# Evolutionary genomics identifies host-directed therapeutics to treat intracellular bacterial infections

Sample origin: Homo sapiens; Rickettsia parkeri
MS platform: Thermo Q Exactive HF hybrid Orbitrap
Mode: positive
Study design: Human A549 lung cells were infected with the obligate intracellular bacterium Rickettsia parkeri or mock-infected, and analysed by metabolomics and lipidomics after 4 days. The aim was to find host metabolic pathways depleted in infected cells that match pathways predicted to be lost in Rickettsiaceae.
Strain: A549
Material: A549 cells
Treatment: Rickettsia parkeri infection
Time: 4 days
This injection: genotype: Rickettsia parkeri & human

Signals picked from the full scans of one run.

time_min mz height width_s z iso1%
9.04 68.3514 2.6e5 2 - -
9.04 214.1051 2.4e5 4 - -
9.05 741.6576 2.5e6 3 2 122
9.05 426.7377 1.7e6 4 2 50
9.05 359.2398 9.2e5 4 - -
9.05 359.2648 5.5e5 4 1 24
9.05 102.1277 5.4e5 40 - -
9.05 732.7473 5.1e5 5 3 102
9.05 331.0760 4.8e5 5 - -
9.05 146.1651 4.0e5 4 - -
9.05 868.4105 3.3e5 2 3 201
9.05 357.2499 3.0e5 4 - -
9.05 309.6159 2.7e5 3 - -
9.05 306.5768 2.6e5 3 - -
9.05 346.0470 2.4e5 5 - -
9.05 799.4491 4.6e5 3 2 96
9.05 322.1873 4.4e5 6 - -
9.05 301.1503 3.0e5 5 - -
9.05 259.0856 2.8e5 3 - -
9.06 251.0694 2.4e6 3 1 11
9.06 100.0757 2.1e6 3 - -
9.06 635.3612 1.0e6 3 2 70
9.06 361.1713 4.2e5 3 - -
9.06 538.1812 3.5e5 2 - -
9.07 214.1016 5.7e5 3 - -
9.07 816.7745 4.1e5 3 - -
9.07 816.2725 3.0e5 5 3 147
9.07 134.0811 2.7e5 28 - -
9.07 88.1121 2.4e5 9 - -
9.07 184.9854 2.3e5 18 - -
9.08 447.1719 1.1e6 3 1 15
9.08 608.2560 3.3e5 2 - -
9.08 214.0737 2.6e5 3 - -
9.08 719.4244 2.3e5 2 2 79
9.08 416.2286 3.9e5 3 - -
9.09 249.1080 1.9e6 2 - -
9.09 302.2184 3.3e5 3 - -
9.09 632.1263 2.9e5 2 - -
9.10 168.9895 2.4e6 4 - -
9.10 503.2734 2.4e6 2 2 50
9.10 628.8244 1.2e6 5 2 69
9.10 150.9790 6.2e5 4 - -
9.10 493.0256 5.4e5 2 - -
9.10 347.0248 3.7e5 2 - -
9.10 234.0970 3.3e5 10 - -
9.10 261.2001 3.2e5 2 - -
9.10 342.0696 1.3e6 3 - -
9.10 271.0745 1.0e6 5 - -
9.10 97.0284 8.9e5 3 - -
9.11 339.1079 1.9e6 2 - -
9.11 352.0553 1.2e6 1 - -
9.11 104.1070 6.3e5 3 - -
9.11 186.0163 5.2e5 3 - -
9.11 149.0233 4.9e5 15 - -
9.11 248.0530 2.8e5 5 - -
9.12 156.0418 2.5e6 2 - -
9.12 279.1679 1.9e6 3 2 19
9.12 184.7765 1.2e6 2 - -
9.12 183.3737 1.1e6 2 - -
9.12 414.0917 8.5e5 2 - -
9.12 463.7476 4.7e5 3 - -
9.12 304.0320 4.4e5 3 - -
9.12 816.7740 4.0e5 4 - -
9.12 542.3289 3.8e5 2 - -
9.12 195.0051 3.7e5 5 - -
9.12 231.0264 5.5e5 4 - -
9.12 664.3403 3.5e5 3 - -
9.12 80.9741 3.4e5 2 - -
9.13 249.0537 1.9e6 4 - -
9.13 294.1810 1.3e6 6 - -
9.13 282.0502 6.6e5 2 - -
9.13 423.0195 6.1e5 3 - -
9.14 116.0107 1.6e6 7 - -
9.14 140.0106 1.5e6 7 - -
9.14 218.1134 8.0e5 2 - -
9.14 345.2242 6.9e5 2 - -
9.14 409.9410 6.8e5 5 - -
9.14 133.0607 6.7e5 2 - -
9.14 557.3401 5.9e5 2 - -
9.14 490.8915 4.8e5 4 - -
9.14 605.8947 4.2e5 4 - -
9.14 213.9875 3.8e5 5 - -
9.14 205.0816 8.5e5 4 - -
9.14 313.6845 8.4e5 2 - -
9.14 294.9377 7.4e5 5 - -
9.14 177.0871 7.4e5 2 - -
9.14 588.8677 3.0e5 3 - -
9.15 90.0914 4.1e5 9 - -
9.15 371.2397 3.3e5 3 - -
9.15 235.0922 3.0e5 3 - -
9.16 88.0393 2.2e6 3 - -
9.16 288.2279 7.1e5 2 - -
9.16 252.1075 6.9e5 3 - -
9.16 74.0237 6.7e5 3 - -
9.16 204.1473 5.5e5 2 - -
9.17 116.0342 9.7e5 3 - -
9.17 406.2318 7.9e5 4 2 45
9.17 311.9641 6.5e5 5 - -
9.17 77.0390 3.1e5 3 - -
9.17 198.1764 2.8e5 40 - -
9.17 375.2234 7.9e5 2 - -
9.17 186.1234 5.7e5 3 - -
9.17 199.1315 5.4e5 3 - -
9.17 454.1818 4.4e5 3 - -
9.17 317.2181 4.0e5 3 - -
9.17 187.0711 3.2e5 3 - -
9.17 692.1297 2.7e5 3 - -
9.18 184.0260 6.1e5 5 - -
9.18 706.7076 3.7e5 1 - -
9.18 691.8792 2.9e5 3 - -
9.18 187.1259 2.3e5 4 - -
9.19 100.0757 2.2e6 13 - -
9.19 347.2288 3.5e5 3 - -
9.19 207.0975 1.1e6 3 - -
9.19 214.6469 3.6e5 2 - -
9.19 83.0603 3.3e5 4 - -
9.20 77.0390 4.4e5 7 - -
9.20 233.6546 2.5e5 3 - -
9.21 323.2000 1.1e6 3 2 36
9.21 248.1240 4.2e5 2 - -
9.21 374.2396 3.1e5 2 - -
9.21 93.0738 1.3e6 5 - -
9.21 163.0713 1.2e6 2 1 9
9.21 428.0365 9.3e5 22 - -
9.21 277.1029 9.0e5 2 1 14
9.21 474.2922 8.8e5 2 1 24
9.21 146.9803 4.4e5 24 - -
9.21 88.1121 2.6e5 38 - -
9.22 349.0542 9.7e5 3 - -
9.22 274.1872 5.4e5 2 - -
9.22 470.2698 2.3e5 2 3 98
9.23 187.0001 6.2e5 14 - -
9.23 204.0977 4.9e5 3 - -
9.23 834.4192 2.6e5 3 3 148
9.24 263.0524 2.4e5 5 - -
9.24 328.6954 1.1e6 3 2 30
9.24 191.0661 8.5e5 3 - -
9.24 319.1399 4.6e5 3 - -
9.25 255.1450 1.5e6 3 1 15
9.25 211.0382 8.3e5 3 - -
9.25 343.2030 7.4e5 3 2 34
9.25 190.0821 7.2e5 2 - -
9.26 472.0291 1.3e6 3 2 50
9.26 175.1441 1.1e6 3 1 9
9.26 472.2796 1.1e6 4 1 9
9.26 95.0491 7.0e5 2 - -
9.26 276.1189 5.4e5 6 - -
9.26 629.0362 3.5e5 3 3 105
9.26 250.1527 3.2e5 3 2 35
9.26 472.7816 2.6e5 4 2 37
9.27 351.2004 2.9e5 3 2 36
9.27 331.2085 2.8e5 3 - -
9.27 278.1532 2.8e5 3 - -
9.27 214.1459 2.5e5 19 - -
9.27 338.1820 1.0e6 3 1 21
9.27 172.1205 6.6e5 3 2 16
9.27 343.2339 5.0e5 6 - -
9.27 553.2821 3.5e5 3 2 53
9.27 450.2631 2.9e5 3 2 65
9.28 93.0738 1.4e6 5 - -
9.28 235.0923 1.1e6 2 - -
9.28 569.3291 5.8e5 3 1 35
9.28 130.0862 4.7e5 3 - -
9.28 227.1137 2.8e5 3 - -
9.28 329.6794 2.6e5 3 2 40
9.28 190.1571 2.6e5 2 - -
9.28 323.1447 2.6e5 2 - -
9.29 248.0529 2.4e5 4 - -
9.30 144.9821 1.0e6 24 - -
9.30 262.1032 8.5e5 3 - -
9.30 97.0284 8.2e5 4 - -
9.30 324.7005 6.0e5 2 2 45
9.30 123.5942 5.8e5 2 - -
9.30 185.1158 5.1e5 6 - -
9.30 213.0157 2.9e5 4 - -
9.30 253.1294 2.6e5 5 - -
9.31 163.0713 5.5e5 3 - -
9.31 234.1082 5.4e5 4 - -
9.31 204.0978 4.9e5 3 - -
9.31 307.7082 2.3e5 3 - -
9.32 72.0808 9.1e5 2 - -
9.32 534.9403 5.7e5 4 3 74
9.32 157.1349 4.8e5 3 - -
9.32 407.7660 3.6e5 3 - -
9.32 288.1758 3.4e5 3 2 36
9.32 772.8023 2.5e5 2 - -
9.33 89.1073 6.9e5 1 - -
9.33 760.5556 4.7e5 3 - -
9.33 760.6815 4.6e5 2 - -
9.33 303.2025 4.4e5 4 - -
9.33 760.8069 3.6e5 2 - -
9.33 772.9268 2.4e5 4 - -
9.33 238.0920 1.2e6 3 - -
9.33 310.1758 7.1e5 3 1 14
9.33 760.4301 6.6e5 3 - -
9.33 676.6819 4.0e5 3 3 103
9.33 356.1924 3.6e5 3 - -
9.33 106.0499 3.3e5 3 - -
9.33 676.1619 3.2e5 3 - -
9.33 869.0615 2.8e5 3 - -
9.33 760.9311 2.5e5 4 - -
9.34 263.0872 1.0e6 3 1 10
9.34 275.1348 4.6e5 3 - -
9.34 688.8874 3.6e5 3 2 120
9.34 347.2287 2.6e5 6 - -
9.34 681.0068 2.5e5 3 3 107
9.34 245.0767 2.5e5 3 - -
9.34 676.0503 2.4e5 3 3 61
9.35 467.7644 6.5e5 3 2 45
9.35 233.0590 4.9e5 5 - -
9.35 389.2140 3.9e5 3 1 18
9.35 341.0031 3.1e5 21 - -
9.35 122.0811 2.9e5 6 - -
9.35 214.1051 2.6e5 19 - -
9.36 100.0757 2.0e6 2 - -
9.36 213.6391 6.1e5 3 2 40
9.36 255.0643 5.1e5 3 - -
9.36 292.1025 4.9e5 8 - -
9.36 207.6391 4.3e5 3 2 22
9.36 301.1520 4.1e5 3 - -
9.36 676.2734 3.4e5 3 - -
9.36 863.7377 2.7e5 3 1 43
9.36 171.1127 2.3e5 5 - -
9.36 95.0491 7.4e5 6 - -
9.36 214.1014 6.4e5 11 - -
9.36 77.0390 5.3e5 5 - -
9.36 743.4322 2.6e5 3 3 178
9.36 772.6764 2.3e5 8 - -
9.37 546.2029 6.2e5 3 1 22
9.37 214.0799 5.8e5 15 - -
9.37 563.2292 2.3e5 3 - -
9.38 309.1290 1.5e6 3 1 12
9.38 447.2422 7.8e5 3 2 41
9.38 221.0768 6.0e5 3 - -
9.38 606.3715 5.1e5 3 2 71
9.38 276.1188 3.8e5 3 - -
9.38 138.0549 3.3e5 6 - -
9.38 356.1657 3.0e5 3 2 57
9.38 172.1080 2.3e5 3 - -
9.38 227.1136 9.7e5 3 - -
9.38 435.2082 3.7e5 3 - -
9.38 405.7140 3.0e5 2 - -
9.39 161.1284 1.0e6 4 - -
9.39 209.1390 8.6e5 3 2 28
9.39 189.1345 7.2e5 2 - -
9.39 137.0905 3.5e5 2 - -
9.40 204.0866 2.8e6 5 1 7
9.40 235.0923 1.4e6 3 - -
9.40 260.1716 5.0e5 3 - -
9.40 217.0818 4.2e5 3 - -
9.40 844.7865 3.6e5 3 3 125
9.40 175.1189 3.5e5 3 - -
9.40 578.2663 3.2e5 2 - -
9.40 144.0655 2.8e5 8 - -
9.40 214.0738 2.7e5 16 - -
9.40 543.2598 2.6e5 3 3 88
9.40 272.1715 2.5e6 3 1 13
9.40 387.6981 7.4e5 4 2 48
9.40 331.0357 6.6e5 8 - -
9.40 460.6132 6.1e5 3 3 59
9.40 137.0911 5.4e5 1 - -
9.40 206.1519 5.0e5 3 - -
9.40 361.2077 4.7e5 3 - -
9.40 715.9273 4.6e5 3 2 102
9.40 322.7100 3.1e5 3 2 33
9.40 128.0706 2.5e5 4 - -
9.41 95.0491 7.8e5 4 - -
9.41 214.1002 5.5e5 8 - -
9.41 234.1082 5.0e5 3 - -
9.42 306.1293 2.3e6 3 1 13
9.42 690.4162 5.4e5 4 2 95
9.42 178.0586 5.3e5 3 - -
9.42 307.5066 4.9e5 3 3 48
9.42 484.7430 3.6e5 3 2 36
9.42 221.0848 2.8e5 13 - -
9.43 193.0818 2.7e6 3 1 7
9.43 118.0862 1.9e6 16 - -
9.43 602.8251 1.6e6 3 2 55
9.43 157.0743 6.2e5 3 - -
9.43 83.0604 4.8e5 7 - -
9.43 405.2267 2.9e5 4 3 60
9.43 821.4203 2.9e5 3 2 77
9.43 95.0604 2.7e5 4 - -
9.43 170.0923 2.3e6 3 1 9
9.43 123.0552 2.2e6 16 - -
9.43 473.2007 4.7e5 3 - -
9.43 190.0822 4.4e5 3 - -
9.43 302.0633 4.2e5 6 - -
9.43 325.6884 2.3e5 3 2 49
9.44 752.0185 2.3e6 3 3 109
9.44 757.6942 1.5e6 3 3 138
9.44 619.3475 7.3e5 2 - -
9.44 261.1191 6.2e5 3 - -
9.44 359.1559 3.8e5 6 - -
9.44 619.7481 3.2e5 3 - -
9.44 304.0320 3.0e5 11 - -
9.44 642.7051 2.9e5 2 - -
9.45 566.3534 2.3e6 4 2 61
9.45 773.9321 9.1e5 3 2 53
9.45 619.5476 7.2e5 3 - -
9.45 773.6814 6.5e5 3 2 104
9.45 120.0655 6.5e5 3 - -
9.45 619.1468 4.5e5 2 - -
9.45 220.0920 3.7e5 2 - -
9.45 343.2087 3.0e5 4 - -
9.45 304.1002 2.9e5 2 - -
9.45 759.3455 2.3e5 2 3 184
9.45 220.0815 2.8e6 16 - -
9.45 546.2026 5.8e5 3 1 32
9.45 551.3259 5.7e5 3 2 57
9.45 347.1559 2.3e5 4 - -
9.46 123.0553 2.2e6 10 - -
9.47 100.0757 2.0e6 7 - -
9.47 93.0738 1.4e6 11 - -
9.47 106.0863 1.2e6 32 - -
9.47 74.0964 1.2e6 38 - -
9.47 61.0398 9.5e5 15 - -
9.47 221.1494 6.4e5 3 - -
9.47 304.1872 5.3e5 3 2 33
9.47 370.1719 2.7e5 3 - -
9.48 410.2327 1.2e6 3 2 43
9.48 263.0872 1.0e6 3 1 11
9.48 585.2698 4.1e5 3 2 61
9.48 648.7893 3.2e5 3 2 68
9.48 333.2131 2.9e5 3 - -
9.48 123.1145 2.9e5 3 - -
9.48 260.1716 1.3e6 2 1 12
9.48 180.1503 1.1e6 3 - -
9.48 365.2288 7.9e5 3 1 17
9.48 176.1159 7.8e5 3 - -
9.48 648.8305 6.7e5 2 2 77
9.48 183.1600 6.4e5 3 - -
9.48 380.1118 6.4e5 16 - -
9.48 334.1244 3.6e5 3 - -
9.48 485.7531 3.3e5 3 2 56
9.48 265.1580 3.2e5 3 - -
9.48 173.0557 2.8e5 3 - -
9.48 110.0236 2.7e5 2 - -
9.48 462.7560 2.3e5 3 - -
9.49 114.0662 1.5e6 14 - -
9.49 243.1576 1.2e6 3 - -
9.49 358.1846 1.0e6 3 2 31
9.49 133.0801 4.8e5 23 - -
9.49 165.1002 3.5e5 2 - -
9.49 529.2907 3.2e5 3 2 41
9.49 130.0975 3.2e5 2 - -
9.49 559.8465 3.1e5 4 - -
9.49 579.8514 2.9e5 1 - -
9.49 290.1820 2.7e5 3 - -
9.49 255.6370 2.6e5 3 - -
9.49 364.2224 2.6e5 2 - -
9.49 345.1403 2.6e5 4 - -
9.49 158.0924 2.3e5 2 - -
9.50 257.1243 7.5e5 3 - -
9.50 433.1928 2.6e5 2 - -
9.50 95.0491 7.5e5 5 - -
9.50 595.8172 2.5e5 2 - -
9.50 214.1482 2.4e5 11 - -
9.51 378.1769 8.3e5 3 1 22
9.51 596.0758 2.6e5 2 - -
9.52 292.6972 4.5e5 3 - -
9.52 612.8145 4.0e5 2 2 58
9.52 559.3456 3.6e5 5 - -
9.52 184.0542 3.1e5 8 - -
9.52 808.9414 2.7e5 1 - -
9.52 329.1930 6.2e5 4 - -
9.52 220.0922 5.4e5 2 - -
9.52 77.0390 3.9e5 5 - -
9.52 809.1908 3.2e5 2 - -
9.52 305.1454 3.0e5 2 - -
9.52 403.2299 2.8e5 2 - -
9.53 302.8349 1.6e6 3 3 44
9.53 260.0529 7.4e5 2 - -
9.53 109.0285 7.1e5 3 - -
9.53 453.7489 4.4e5 3 2 44
9.54 243.0263 2.1e6 6 1 10
9.54 293.0978 6.6e5 9 - -
9.54 262.1033 6.5e5 5 - -
9.54 488.2824 4.2e5 3 - -
9.54 345.2129 2.4e5 3 - -
9.54 460.2517 2.3e5 2 - -
9.55 93.0738 1.3e6 6 - -
9.55 245.1688 6.4e5 7 - -
9.55 184.0286 6.3e5 5 - -
9.55 390.1933 5.0e5 2 2 48
9.55 184.1211 4.7e5 6 - -
9.55 285.1975 3.4e5 3 - -
9.55 151.0967 3.3e5 2 - -
9.55 677.8875 3.2e5 3 2 75
9.55 261.6608 3.0e5 5 - -
9.55 248.0877 2.6e5 3 - -
9.55 817.4137 2.6e5 3 - -
9.55 271.1525 2.4e6 3 2 27
9.55 324.0590 1.8e6 5 - -
9.55 274.0685 1.0e6 2 1 21
9.55 112.9998 9.5e5 3 - -
9.55 124.9998 8.4e5 23 - -
9.55 184.0856 8.1e5 16 - -
9.55 297.0346 5.4e5 4 - -
9.55 355.9045 5.1e5 3 3 42
